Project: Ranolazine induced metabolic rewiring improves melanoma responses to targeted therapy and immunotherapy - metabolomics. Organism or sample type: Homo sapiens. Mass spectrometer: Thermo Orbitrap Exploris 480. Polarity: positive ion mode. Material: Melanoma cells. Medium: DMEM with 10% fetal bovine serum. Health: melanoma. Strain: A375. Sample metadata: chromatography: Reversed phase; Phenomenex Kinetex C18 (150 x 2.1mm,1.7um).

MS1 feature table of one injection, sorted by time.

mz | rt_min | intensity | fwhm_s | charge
181.108 | 2.28 | 4.9e4 | 4 | -
468.389 | 2.28 | 4.9e4 | 5 | -
84.056 | 2.28 | 4.7e4 | 4 | -
796.077 | 2.28 | 4.7e4 | 4 | -
188.093 | 2.28 | 4.4e4 | 4 | -
180.990 | 2.28 | 1.1e5 | 39 | -
424.363 | 2.28 | 4.6e4 | 5 | -
156.150 | 2.29 | 5.4e4 | 9 | -
251.128 | 2.29 | 4.9e4 | 1 | -
101.071 | 2.29 | 4.9e5 | 4 | -
502.293 | 2.29 | 2.1e5 | 2 | 1
125.090 | 2.29 | 1.7e5 | 4 | -
180.124 | 2.29 | 9.3e4 | 8 | -
206.140 | 2.29 | 6.8e4 | 2 | -
186.185 | 2.29 | 4.6e4 | 5 | -
139.123 | 2.29 | 4.5e4 | 2 | -
128.082 | 2.29 | 4.3e4 | 2 | -
801.054 | 2.30 | 7.1e4 | 9 | 2
354.285 | 2.30 | 5.9e4 | 1 | -
115.964 | 2.30 | 4.7e4 | 2 | -
784.078 | 2.30 | 4.1e4 | 6 | -
394.743 | 2.30 | 4.5e4 | 6 | -
178.068 | 2.31 | 5.1e4 | 2 | -
181.988 | 2.31 | 4.3e4 | 8 | -
464.207 | 2.31 | 6.9e5 | 1 | 1
447.180 | 2.31 | 3.8e5 | 1 | 1
526.223 | 2.31 | 3.7e5 | 1 | 1
469.162 | 2.31 | 8.9e4 | 1 | -
155.994 | 2.31 | 6.5e4 | 9 | -
86.097 | 2.31 | 4.6e4 | 7 | -
90.008 | 2.32 | 2.1e5 | 12 | -
490.223 | 2.32 | 1.7e5 | 2 | 1
514.395 | 2.32 | 7.4e4 | 2 | -
558.421 | 2.32 | 5.3e4 | 2 | -
205.017 | 2.32 | 3.3e5 | 35 | -
84.510 | 2.32 | 2.7e5 | 2 | -
90.507 | 2.32 | 2.7e5 | 20 | -
280.263 | 2.32 | 1.8e5 | 2 | 1
470.369 | 2.32 | 8.8e4 | 2 | -
566.111 | 2.32 | 6.1e4 | 1 | -
206.140 | 2.32 | 5.6e4 | 6 | -
197.154 | 2.32 | 5.1e4 | 2 | -
156.991 | 2.32 | 4.8e4 | 9 | -
140.082 | 2.33 | 1.0e6 | 2 | -
128.118 | 2.33 | 9.0e5 | 1 | -
111.092 | 2.33 | 7.1e5 | 1 | -
126.103 | 2.33 | 6.9e5 | 1 | -
97.076 | 2.33 | 6.8e5 | 1 | -
163.098 | 2.33 | 6.8e5 | 2 | 1
112.087 | 2.33 | 4.9e5 | 1 | -
113.107 | 2.33 | 3.8e5 | 1 | -
153.113 | 2.33 | 3.8e5 | 2 | -
122.071 | 2.33 | 3.4e5 | 1 | -
554.288 | 2.33 | 2.8e5 | 2 | 1
99.092 | 2.33 | 2.8e5 | 1 | -
98.071 | 2.33 | 2.8e5 | 2 | -
155.129 | 2.33 | 2.6e5 | 2 | -
161.082 | 2.33 | 2.3e5 | 2 | -
138.103 | 2.33 | 2.3e5 | 2 | -
163.991 | 2.33 | 2.2e5 | 33 | -
167.129 | 2.33 | 2.1e5 | 3 | -
149.082 | 2.33 | 2.1e5 | 2 | -
72.081 | 2.33 | 1.9e5 | 2 | -
114.103 | 2.33 | 1.8e5 | 2 | -
140.118 | 2.33 | 1.8e5 | 2 | -
139.988 | 2.33 | 1.7e5 | 41 | -
401.341 | 2.33 | 1.6e5 | 4 | 1
84.064 | 2.33 | 1.6e5 | 2 | -
154.134 | 2.33 | 1.5e5 | 2 | -
101.107 | 2.33 | 1.5e5 | 2 | -
169.145 | 2.33 | 1.4e5 | 2 | -
160.074 | 2.33 | 1.4e5 | 2 | -
175.098 | 2.33 | 1.3e5 | 2 | -
177.113 | 2.33 | 1.2e5 | 2 | -
109.076 | 2.33 | 1.2e5 | 2 | -
340.357 | 2.33 | 1.2e5 | 4 | -
190.109 | 2.33 | 1.0e5 | 1 | -
165.077 | 2.33 | 1.0e5 | 1 | -
200.093 | 2.33 | 1.0e5 | 2 | -
150.103 | 2.33 | 9.5e4 | 2 | -
192.124 | 2.33 | 8.7e4 | 2 | -
177.077 | 2.33 | 8.3e4 | 1 | -
176.093 | 2.33 | 8.1e4 | 1 | -
71.060 | 2.33 | 7.9e4 | 2 | -
178.109 | 2.33 | 7.9e4 | 5 | -
109.524 | 2.33 | 7.6e4 | 6 | -
188.093 | 2.33 | 7.1e4 | 2 | -
68.049 | 2.33 | 7.1e4 | 6 | -
204.124 | 2.33 | 7.0e4 | 2 | -
124.051 | 2.33 | 5.6e4 | 2 | -
171.160 | 2.33 | 5.3e4 | 4 | -
139.123 | 2.33 | 5.3e4 | 4 | -
189.114 | 2.33 | 5.2e4 | 7 | -
193.145 | 2.33 | 5.1e4 | 6 | -
162.090 | 2.33 | 5.1e4 | 2 | -
705.589 | 2.33 | 4.6e4 | 6 | -
289.674 | 2.33 | 4.3e4 | 3 | -
209.154 | 2.33 | 3.7e5 | 1 | -
151.098 | 2.33 | 2.0e5 | 2 | -
165.113 | 2.33 | 2.0e5 | 2 | -
70.065 | 2.33 | 1.7e5 | 2 | -
202.109 | 2.33 | 1.4e5 | 2 | -
426.343 | 2.33 | 8.5e4 | 2 | -
129.102 | 2.33 | 6.8e4 | 2 | -
166.134 | 2.33 | 6.5e4 | 5 | -
248.147 | 2.33 | 5.3e4 | 4 | -
433.265 | 2.33 | 4.7e4 | 5 | -
798.539 | 2.33 | 4.5e4 | 3 | -
382.316 | 2.34 | 1.1e5 | 2 | -
387.272 | 2.34 | 6.9e4 | 3 | -
243.136 | 2.34 | 6.7e4 | 2 | -
210.171 | 2.34 | 5.0e4 | 2 | -
222.171 | 2.34 | 4.3e4 | 4 | -
338.290 | 2.34 | 1.4e5 | 2 | -
343.246 | 2.34 | 1.1e5 | 1 | -
321.264 | 2.34 | 7.8e4 | 1 | -
345.185 | 2.34 | 4.6e4 | 1 | -
277.237 | 2.34 | 1.4e5 | 2 | -
294.264 | 2.34 | 1.4e5 | 2 | -
299.219 | 2.34 | 1.2e5 | 2 | -
438.191 | 2.34 | 4.8e4 | 15 | -
227.409 | 2.35 | 9.7e5 | 1 | -
198.185 | 2.35 | 2.9e5 | 2 | -
267.172 | 2.35 | 2.6e5 | 2 | 1
219.195 | 2.35 | 8.2e4 | 2 | -
235.169 | 2.35 | 2.0e5 | 2 | -
241.177 | 2.35 | 5.3e4 | 1 | -
298.347 | 2.35 | 4.4e4 | 6 | -
417.345 | 2.36 | 3.5e5 | 2 | 1
200.201 | 2.36 | 9.6e4 | 2 | -
249.185 | 2.36 | 4.5e4 | 1 | -
84.510 | 2.36 | 2.6e5 | 5 | -
188.000 | 2.36 | 2.1e5 | 2 | -
206.101 | 2.36 | 1.9e5 | 1 | -
357.300 | 2.36 | 1.9e5 | 1 | 1
204.138 | 2.36 | 1.7e5 | 1 | -
615.409 | 2.36 | 1.4e5 | 5 | -
528.309 | 2.36 | 1.2e5 | 2 | -
397.292 | 2.36 | 1.0e5 | 1 | -
619.361 | 2.36 | 8.9e4 | 4 | 1
676.421 | 2.36 | 7.0e4 | 7 | 1
375.311 | 2.36 | 6.7e4 | 4 | -
545.365 | 2.36 | 5.7e4 | 1 | -
226.614 | 2.36 | 5.6e4 | 1 | -
413.266 | 2.36 | 4.1e4 | 7 | -
181.145 | 2.37 | 9.5e4 | 3 | -
330.264 | 2.37 | 8.3e4 | 3 | -
600.926 | 2.37 | 6.5e4 | 4 | -
313.237 | 2.37 | 5.7e4 | 3 | -
70.065 | 2.37 | 2.0e5 | 2 | -
365.136 | 2.37 | 1.5e5 | 2 | 1
335.219 | 2.37 | 9.1e4 | 2 | -
163.075 | 2.37 | 7.2e4 | 2 | -
343.154 | 2.37 | 5.5e4 | 1 | -
313.143 | 2.38 | 5.6e4 | 1 | -
262.163 | 2.38 | 5.1e5 | 4 | 2
282.676 | 2.38 | 1.4e5 | 3 | 2
431.179 | 2.38 | 6.2e4 | 4 | -
666.552 | 2.38 | 4.4e4 | 4 | -
355.284 | 2.38 | 5.1e5 | 2 | -
704.516 | 2.38 | 6.2e4 | 1 | -
414.307 | 2.38 | 4.1e4 | 2 | -
331.284 | 2.38 | 4.1e4 | 5 | -
128.118 | 2.39 | 9.3e5 | 2 | 1
111.092 | 2.39 | 7.7e5 | 2 | -
97.076 | 2.39 | 6.7e5 | 2 | -
383.204 | 2.39 | 3.6e5 | 1 | 1
122.071 | 2.39 | 3.3e5 | 2 | -
361.222 | 2.39 | 2.8e5 | 2 | 1
103.087 | 2.39 | 1.0e5 | 2 | -
660.490 | 2.39 | 1.0e5 | 1 | 1
601.428 | 2.39 | 5.9e4 | 4 | -
640.421 | 2.39 | 5.1e4 | 6 | -
84.045 | 2.39 | 4.8e4 | 3 | -
175.090 | 2.39 | 4.4e4 | 3 | -
191.129 | 2.39 | 4.2e4 | 5 | -
327.253 | 2.39 | 4.2e4 | 1 | -
421.233 | 2.39 | 5.7e5 | 1 | 1
130.533 | 2.39 | 3.8e5 | 12 | -
530.288 | 2.39 | 3.8e5 | 2 | 1
74.096 | 2.39 | 3.2e5 | 49 | -
378.249 | 2.39 | 1.4e5 | 1 | -
112.520 | 2.39 | 7.8e4 | 5 | -
143.959 | 2.39 | 5.7e4 | 2 | -
114.017 | 2.39 | 4.7e4 | 9 | -
616.463 | 2.40 | 1.9e5 | 2 | 1
306.264 | 2.40 | 7.8e4 | 2 | -
444.332 | 2.40 | 4.8e4 | 1 | -
577.392 | 2.40 | 6.2e4 | 2 | -
400.306 | 2.40 | 5.2e4 | 1 | -
770.605 | 2.40 | 4.2e4 | 8 | -
163.098 | 2.41 | 6.8e5 | 1 | -
101.071 | 2.41 | 5.5e5 | 1 | -
179.093 | 2.41 | 3.3e5 | 1 | -
98.071 | 2.41 | 2.9e5 | 1 | -
136.087 | 2.41 | 2.8e5 | 1 | -
572.437 | 2.41 | 2.5e5 | 2 | 1
101.035 | 2.41 | 2.2e5 | 1 | -
176.106 | 2.41 | 1.9e5 | 1 | -
131.082 | 2.41 | 1.7e5 | 1 | -
